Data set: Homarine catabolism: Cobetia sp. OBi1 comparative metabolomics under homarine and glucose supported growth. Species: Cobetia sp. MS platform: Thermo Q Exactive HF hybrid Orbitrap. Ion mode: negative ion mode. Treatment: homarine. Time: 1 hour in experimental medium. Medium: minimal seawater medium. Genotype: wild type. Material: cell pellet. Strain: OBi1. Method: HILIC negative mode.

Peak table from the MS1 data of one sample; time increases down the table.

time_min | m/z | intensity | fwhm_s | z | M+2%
7.47 | 148.051 | 1.2e5 | 5 | - | -
7.47 | 134.071 | 5.0e4 | 13 | - | -
7.47 | 340.847 | 4.2e4 | 12 | - | -
7.47 | 61.009 | 4.1e4 | 11 | - | -
7.47 | 149.046 | 3.8e4 | 8 | - | -
7.47 | 105.935 | 3.0e4 | 10 | - | -
7.48 | 228.971 | 1.9e5 | 17 | - | -
7.48 | 94.996 | 4.5e4 | 80 | - | -
7.50 | 122.084 | 7.1e4 | 17 | - | -
7.50 | 206.101 | 4.4e4 | 13 | - | -
7.50 | 198.798 | 3.4e4 | 12 | - | -
7.51 | 230.969 | 1.6e5 | 17 | - | -
7.51 | 184.085 | 1.3e5 | 19 | - | -
7.53 | 297.153 | 3.6e4 | 16 | - | -
7.54 | 95.984 | 3.3e4 | 15 | - | -
7.54 | 118.910 | 3.2e4 | 21 | - | -
7.59 | 185.021 | 1.3e5 | 14 | - | -
7.59 | 231.934 | 4.9e4 | 17 | - | -
7.59 | 98.966 | 4.3e4 | 65 | - | -
7.59 | 80.929 | 3.9e4 | 8 | - | -
7.59 | 436.833 | 3.7e4 | 5 | - | -
7.63 | 132.056 | 2.6e5 | 5 | - | -
7.63 | 131.035 | 9.9e4 | 6 | - | -
7.63 | 118.040 | 9.8e4 | 6 | - | -
7.64 | 145.051 | 2.0e5 | 4 | - | -
7.64 | 92.024 | 1.6e5 | 4 | - | -
7.64 | 105.045 | 1.3e5 | 7 | - | -
7.64 | 360.871 | 1.0e5 | 49 | - | -
7.64 | 147.067 | 6.4e4 | 7 | - | -
7.64 | 144.920 | 3.8e4 | 25 | - | -
7.64 | 317.051 | 2.9e4 | 9 | - | -
7.66 | 129.029 | 3.3e4 | 4 | - | -
7.68 | 266.089 | 1.1e5 | 16 | - | -
7.68 | 303.886 | 6.0e4 | 17 | - | -
7.68 | 301.888 | 5.9e4 | 9 | - | -
7.68 | 434.836 | 4.1e4 | 19 | - | -
7.69 | 220.894 | 1.5e5 | 48 | - | -
7.69 | 156.995 | 3.6e4 | 19 | - | -
7.71 | 167.851 | 2.7e5 | 56 | - | -
7.71 | 116.933 | 1.6e5 | 68 | - | -
7.71 | 343.880 | 5.6e4 | 13 | - | -
7.73 | 160.842 | 2.9e5 | 32 | - | -
7.73 | 374.868 | 6.1e4 | 25 | - | -
7.73 | 356.857 | 3.4e4 | 9 | - | -
7.74 | 91.021 | 2.1e5 | 188 | - | -
7.74 | 61.005 | 5.6e4 | 25 | - | -
7.76 | 162.840 | 1.5e5 | 30 | - | -
7.76 | 150.066 | 9.4e4 | 16 | - | -
7.76 | 290.007 | 5.3e4 | 64 | - | -
7.76 | 298.686 | 4.9e4 | 39 | - | -
7.76 | 103.014 | 3.3e4 | 6 | - | -
7.76 | 483.857 | 3.0e4 | 9 | - | -
7.78 | 216.897 | 1.4e5 | 57 | - | -
7.78 | 203.902 | 7.0e4 | 30 | - | -
7.78 | 146.024 | 7.0e4 | 25 | - | -
7.78 | 470.862 | 6.0e4 | 16 | - | -
7.78 | 143.034 | 3.8e4 | 54 | - | -
7.79 | 77.968 | 9.0e4 | 108 | - | -
7.79 | 169.910 | 4.0e4 | 17 | - | -
7.81 | 68.013 | 1.9e5 | 4 | - | -
7.81 | 99.019 | 1.9e5 | 9 | - | -
7.81 | 67.029 | 1.0e5 | 8 | - | -
7.81 | 93.019 | 9.7e4 | 14 | - | -
7.81 | 233.932 | 9.4e4 | 13 | - | -
7.81 | 68.024 | 8.4e4 | 6 | - | -
7.81 | 212.132 | 7.5e4 | 30 | - | -
7.81 | 175.062 | 6.2e4 | 12 | - | -
7.81 | 134.071 | 5.3e4 | 13 | - | -
7.81 | 215.080 | 3.1e4 | 6 | - | -
7.83 | 61.115 | 2.0e5 | 20 | - | -
7.83 | 95.024 | 1.4e5 | 14 | - | -
7.83 | 211.277 | 6.6e4 | 19 | - | -
7.83 | 94.029 | 5.9e4 | 30 | - | -
7.83 | 143.920 | 5.8e4 | 40 | - | -
7.83 | 120.030 | 5.7e4 | 9 | - | -
7.83 | 117.091 | 3.9e4 | 17 | - | -
7.85 | 157.011 | 7.4e4 | 42 | - | -
7.85 | 61.036 | 6.4e4 | 24 | - | -
7.85 | 303.887 | 5.4e4 | 8 | - | -
7.85 | 300.684 | 3.6e4 | 13 | - | -
7.87 | 356.875 | 3.1e5 | 50 | - | -
7.87 | 358.873 | 3.1e5 | 46 | - | -
7.87 | 84.008 | 2.5e5 | 154 | - | -
7.87 | 171.067 | 8.7e4 | 9 | - | -
7.87 | 93.008 | 7.4e4 | 22 | - | -
7.87 | 258.080 | 4.9e4 | 46 | - | -
7.88 | 112.998 | 3.1e5 | 48 | - | -
7.88 | 82.040 | 3.1e5 | 7 | - | -
7.88 | 218.896 | 2.8e5 | 58 | - | -
7.88 | 210.059 | 2.3e5 | 24 | - | -
7.88 | 92.024 | 2.3e5 | 13 | - | -
7.88 | 224.762 | 2.0e5 | 52 | - | -
7.88 | 299.685 | 1.9e5 | 54 | - | -
7.88 | 98.023 | 1.8e5 | 120 | - | -
7.88 | 137.939 | 1.6e5 | 171 | - | -
7.88 | 136.051 | 1.2e5 | 13 | - | -
7.88 | 124.050 | 1.1e5 | 6 | - | -
7.88 | 283.638 | 7.9e4 | 44 | - | -
7.88 | 65.997 | 7.1e4 | 14 | - | -
7.88 | 94.913 | 6.0e4 | 31 | - | -
7.88 | 149.046 | 5.9e4 | 18 | - | -
7.88 | 283.629 | 5.5e4 | 112 | - | -
7.88 | 96.910 | 5.5e4 | 20 | - | -
7.88 | 173.092 | 4.9e4 | 19 | - | -
7.88 | 144.056 | 4.4e4 | 14 | - | -
7.88 | 129.029 | 4.4e4 | 49 | - | -
7.88 | 127.050 | 3.1e4 | 7 | - | -
7.90 | 214.080 | 2.6e5 | 34 | 1 | -
7.90 | 184.822 | 2.6e5 | 53 | - | -
7.90 | 222.764 | 2.6e5 | 54 | - | -
7.90 | 176.904 | 2.6e5 | 71 | - | -
7.90 | 141.000 | 2.2e5 | 13 | - | -
7.90 | 158.844 | 1.7e5 | 29 | - | -
7.90 | 205.900 | 1.6e5 | 26 | - | -
7.90 | 392.819 | 1.5e5 | 46 | - | -
7.90 | 256.879 | 1.5e5 | 69 | - | -
7.90 | 354.877 | 1.4e5 | 31 | - | -
7.90 | 228.070 | 9.3e4 | 48 | - | -
7.90 | 61.027 | 8.4e4 | 45 | - | -
7.90 | 212.016 | 7.8e4 | 16 | - | -
7.90 | 376.866 | 7.7e4 | 28 | - | -
7.90 | 207.898 | 7.2e4 | 15 | - | -
7.90 | 394.817 | 6.6e4 | 40 | - | -
7.90 | 181.841 | 6.4e4 | 29 | - | -
7.90 | 226.760 | 6.1e4 | 27 | - | -
7.90 | 301.889 | 5.9e4 | 8 | - | -
7.90 | 198.798 | 4.4e4 | 36 | - | -
7.90 | 436.833 | 4.1e4 | 52 | - | -
7.90 | 317.051 | 3.9e4 | 6 | - | -
7.90 | 135.035 | 3.7e4 | 5 | - | -
7.92 | 180.826 | 2.4e5 | 59 | - | -
7.92 | 255.881 | 2.2e5 | 67 | 1 | -
7.92 | 227.082 | 6.6e4 | 23 | - | -
7.92 | 141.922 | 5.5e4 | 35 | - | -
7.94 | 107.043 | 1.7e5 | 5 | - | -
7.94 | 148.051 | 1.2e5 | 15 | - | -
7.94 | 177.077 | 5.9e4 | 21 | - | -
7.94 | 296.688 | 5.2e4 | 28 | - | -
7.94 | 179.844 | 5.0e4 | 29 | - | -
7.94 | 159.011 | 4.8e4 | 38 | - | -
7.94 | 123.008 | 3.6e4 | 10 | - | -
7.97 | 140.985 | 1.3e5 | 104 | - | -
7.97 | 115.014 | 4.9e4 | 37 | - | -
7.97 | 158.016 | 4.7e4 | 11 | - | -
8.00 | 227.079 | 5.4e4 | 41 | - | -
8.00 | 109.941 | 3.6e4 | 42 | - | -
8.02 | 141.000 | 1.9e5 | 35 | - | -
8.02 | 307.677 | 8.5e4 | 50 | - | -
8.02 | 80.902 | 4.5e4 | 23 | - | -
8.02 | 78.905 | 4.3e4 | 20 | - | -
8.02 | 134.046 | 3.9e4 | 7 | - | -
8.04 | 145.051 | 2.8e5 | 4 | - | -
8.04 | 163.062 | 1.9e5 | 5 | - | -
8.04 | 105.045 | 1.9e5 | 5 | - | -
8.04 | 133.051 | 1.8e5 | 6 | - | -
8.04 | 131.035 | 1.6e5 | 4 | - | -
8.04 | 130.040 | 1.5e5 | 5 | - | -
8.04 | 134.035 | 1.4e5 | 5 | - | -
8.04 | 121.051 | 1.4e5 | 4 | - | -
8.04 | 148.051 | 1.4e5 | 6 | - | -
8.04 | 157.051 | 1.3e5 | 5 | - | -
8.04 | 220.766 | 1.3e5 | 51 | - | -
8.04 | 118.040 | 1.3e5 | 5 | - | -
8.04 | 186.078 | 1.1e5 | 4 | - | -
8.04 | 159.067 | 1.1e5 | 6 | - | -
8.04 | 147.067 | 1.1e5 | 7 | - | -
8.04 | 150.066 | 9.6e4 | 5 | - | -
8.04 | 96.056 | 9.1e4 | 5 | - | -
8.04 | 189.077 | 8.7e4 | 12 | - | -
8.04 | 162.066 | 7.7e4 | 5 | - | -
8.04 | 93.008 | 6.9e4 | 25 | - | -
8.04 | 212.018 | 6.8e4 | 27 | - | -
8.04 | 121.040 | 6.3e4 | 9 | - | -
8.04 | 146.071 | 5.4e4 | 22 | - | -
8.04 | 108.055 | 5.1e4 | 13 | - | -
8.04 | 94.962 | 4.2e4 | 49 | - | -
8.06 | 120.055 | 2.1e5 | 5 | - | -
8.06 | 171.067 | 1.4e5 | 5 | - | -
8.06 | 473.282 | 5.2e4 | 14 | - | -
8.06 | 103.014 | 4.2e4 | 24 | - | -
8.06 | 101.034 | 3.4e4 | 7 | - | -
8.07 | 336.327 | 4.4e4 | 20 | - | -
8.07 | 174.954 | 3.2e4 | 17 | - | -
8.11 | 194.939 | 5.4e4 | 16 | - | -
8.13 | 390.821 | 1.0e5 | 48 | - | -
8.13 | 61.027 | 6.3e4 | 22 | - | -
8.13 | 410.836 | 5.0e4 | 35 | - | -
8.13 | 95.984 | 4.7e4 | 16 | - | -
8.13 | 146.096 | 4.3e4 | 29 | - | -
8.13 | 120.908 | 4.1e4 | 8 | - | -
8.14 | 292.004 | 5.0e4 | 67 | - | -
8.14 | 227.057 | 4.0e4 | 19 | - | -
8.14 | 276.864 | 3.2e4 | 8 | - | -
8.16 | 331.861 | 6.6e4 | 25 | - | -
8.16 | 117.927 | 3.8e4 | 18 | - | -
8.16 | 118.910 | 3.7e4 | 10 | - | -
8.16 | 264.060 | 3.3e4 | 14 | - | -
8.16 | 127.050 | 3.1e4 | 12 | - | -
8.16 | 147.029 | 3.1e4 | 8 | - | -
8.18 | 408.838 | 6.5e4 | 20 | - | -
